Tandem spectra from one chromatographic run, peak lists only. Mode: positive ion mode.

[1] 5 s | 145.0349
- over 50%: 122.0189
- 5 to 20%: 84.9596; 97.0074; 121.9657

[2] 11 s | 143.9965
- over 50%: 84.9596
- 20 to 50%: 120.0233; 122.0189
- 5 to 20%: 97.0076; 102.9700; 120.9806; 121.9658

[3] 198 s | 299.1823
- over 50%: 299.1819
- 5 to 20%: 85.0648; 86.0965
- up to 5%: 52.0217; 133.8245; 137.8992; 139.9083; 203.1518

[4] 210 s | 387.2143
- over 50%: 387.2137
- 5 to 20%: 70.0652; 81.9927; 85.9243; 86.0961; 156.9581; 159.9803; 185.0927; 369.2018

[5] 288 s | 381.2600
- over 50%: 381.2603
- 20 to 50%: 72.0808
- 5 to 20%: 79.0246; 131.9765; 363.2973

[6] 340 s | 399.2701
- over 50%: 399.2719
- 20 to 50%: 115.0367
- 5 to 20%: 66.9657

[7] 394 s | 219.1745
- over 50%: 219.1724
- 5 to 20%: 57.0703; 82.9449; 121.1007; 198.8657

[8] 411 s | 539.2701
- over 50%: 198.9740; 447.2232
- 5 to 20%: 539.2717
- up to 5%: 114.9943; 193.2328

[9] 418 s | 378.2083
- over 50%: 337.1815
- 20 to 50%: 335.1671; 355.1932
- 5 to 20%: 338.1855

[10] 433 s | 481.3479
- over 50%: 481.3515
- 20 to 50%: 115.0364
- up to 5%: 159.1007; 199.1229; 270.9180

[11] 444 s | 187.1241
- over 50%: 187.1227
- 20 to 50%: 88.0216
- 5 to 20%: 122.9644
- up to 5%: 83.0860

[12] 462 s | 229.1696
- over 50%: 229.1702
- 5 to 20%: 58.9616

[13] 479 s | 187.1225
- over 50%: 187.1224
- 20 to 50%: 88.0215
- 5 to 20%: 122.9641
- up to 5%: 83.0852; 107.8445

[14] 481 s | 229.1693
- over 50%: 229.1695
- up to 5%: 82.9337

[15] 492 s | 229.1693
- over 50%: 229.1697
- up to 5%: 200.1342

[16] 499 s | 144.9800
- over 50%: 121.9659
- 5 to 20%: 62.9293; 103.9553

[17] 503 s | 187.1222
- over 50%: 187.1222
- 5 to 20%: 88.0214; 122.9640
- up to 5%: 83.0855; 129.8410

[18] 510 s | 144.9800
- over 50%: 121.9658
- 20 to 50%: 62.9293
- 5 to 20%: 103.9553
- up to 5%: 144.9817

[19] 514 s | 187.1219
- over 50%: 187.1223
- 5 to 20%: 88.0214; 122.9644
- up to 5%: 65.9162; 83.0850

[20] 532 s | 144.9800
- over 50%: 121.9659
- 5 to 20%: 62.9293; 103.9553
- up to 5%: 144.9819

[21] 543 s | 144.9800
- over 50%: 121.9659
- 5 to 20%: 62.9293; 103.9553
- up to 5%: 120.9648

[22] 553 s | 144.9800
- over 50%: 121.9659
- 5 to 20%: 62.9293; 103.9553

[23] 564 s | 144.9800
- over 50%: 121.9659
- 5 to 20%: 62.9294; 103.9553

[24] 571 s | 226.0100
- over 50%: 65.9551; 69.0701; 91.0545; 161.9698

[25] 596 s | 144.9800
- over 50%: 121.9659
- 5 to 20%: 62.9293; 103.9553
- up to 5%: 144.9820

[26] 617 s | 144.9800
- over 50%: 121.9659
- 5 to 20%: 62.9293; 103.9554
- up to 5%: 144.9819

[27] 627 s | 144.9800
- over 50%: 121.9659
- 5 to 20%: 62.9293; 103.9555; 120.9646

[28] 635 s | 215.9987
- over 50%: 87.9768; 173.9899
- 20 to 50%: 58.9131

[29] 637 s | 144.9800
- over 50%: 121.9659
- 5 to 20%: 62.9293; 103.9553

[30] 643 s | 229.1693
- over 50%: 229.1694
- up to 5%: 113.8574; 153.8163

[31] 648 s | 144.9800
- over 50%: 121.9659
- 20 to 50%: 62.9293
- 5 to 20%: 103.9554
- up to 5%: 144.9818

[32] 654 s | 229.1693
- over 50%: 229.1694
- up to 5%: 129.0057; 137.0158

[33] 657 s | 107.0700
- over 50%: 107.0727
- 5 to 20%: 55.5766; 55.8428; 56.5767

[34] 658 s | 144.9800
- over 50%: 121.9659
- 5 to 20%: 62.9293; 103.9553
- up to 5%: 144.9817

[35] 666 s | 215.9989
- over 50%: 87.9769
- 20 to 50%: 173.9883
- 5 to 20%: 69.9900; 149.0152

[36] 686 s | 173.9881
- over 50%: 132.0805
- 20 to 50%: 59.0069; 60.0030; 81.9800

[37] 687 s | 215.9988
- over 50%: 87.9769; 173.9884
- 5 to 20%: 107.0551

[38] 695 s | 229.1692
- over 50%: 229.1693
- up to 5%: 83.8663; 197.1159

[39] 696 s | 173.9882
- over 50%: 67.0940

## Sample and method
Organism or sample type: Rattus
Mass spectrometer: Q Exactive
Preparation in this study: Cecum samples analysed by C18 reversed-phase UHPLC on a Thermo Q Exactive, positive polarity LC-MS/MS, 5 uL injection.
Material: cecum
Method: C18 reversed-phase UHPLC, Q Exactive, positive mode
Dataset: SEED - Rat Cecum
Keywords: SEED, CMI, rat, cecum
Accession: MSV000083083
